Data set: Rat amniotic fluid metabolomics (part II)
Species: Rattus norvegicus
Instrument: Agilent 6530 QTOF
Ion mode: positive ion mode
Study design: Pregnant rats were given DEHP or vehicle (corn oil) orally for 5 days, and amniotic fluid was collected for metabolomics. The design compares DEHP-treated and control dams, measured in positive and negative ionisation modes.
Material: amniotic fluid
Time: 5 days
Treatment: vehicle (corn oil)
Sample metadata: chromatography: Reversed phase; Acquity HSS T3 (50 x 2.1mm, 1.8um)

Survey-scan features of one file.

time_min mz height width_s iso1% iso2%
24.22 387.754 2.1e3 7 - -
24.22 816.515 5.8e3 7 56 24
24.22 752.025 4.5e3 4 - -
24.22 437.734 3.6e3 6 58 -
24.22 395.740 3.1e3 7 - -
24.22 825.580 2.8e3 3 - -
24.23 812.497 9.6e3 6 50 48
24.23 394.742 6.1e3 6 - -
24.23 311.153 2.7e3 5 - -
24.23 760.521 1.9e3 5 78 -
24.24 127.956 8.5e3 19 - -
24.24 127.979 5.5e3 2 - -
24.24 738.044 4.8e3 4 112 -
24.24 401.763 4.3e3 3 - -
24.24 834.486 4.1e3 2 55 58
24.24 741.051 3.6e3 3 96 -
24.24 795.557 3.2e3 4 - -
24.24 414.249 3.0e3 4 - -
24.24 381.260 2.9e3 3 48 -
24.24 785.529 2.7e3 5 - -
24.24 779.529 2.1e3 3 70 -
24.24 402.771 2.0e3 5 60 -
24.25 158.999 2.1e3 8 - -
24.26 786.521 3.1e3 6 63 -
24.26 764.526 2.9e3 4 54 -
24.26 798.518 2.1e3 4 - -
24.26 796.548 2.0e3 7 - -
24.27 791.543 5.1e3 4 102 -
24.27 788.541 3.6e3 5 73 -
24.27 908.484 2.7e3 8 68 -
24.27 387.254 2.2e3 6 - -
24.27 825.543 2.1e3 7 59 -
24.27 311.148 2.0e3 4 - -
24.27 797.529 1.9e3 4 - -
24.27 896.538 5.6e3 4 56 -
24.27 886.503 4.8e3 9 61 47
24.27 167.067 4.4e3 7 - -
24.27 890.520 2.7e3 5 64 -
24.27 431.748 2.3e3 4 61 -
24.27 487.741 2.2e3 4 52 -
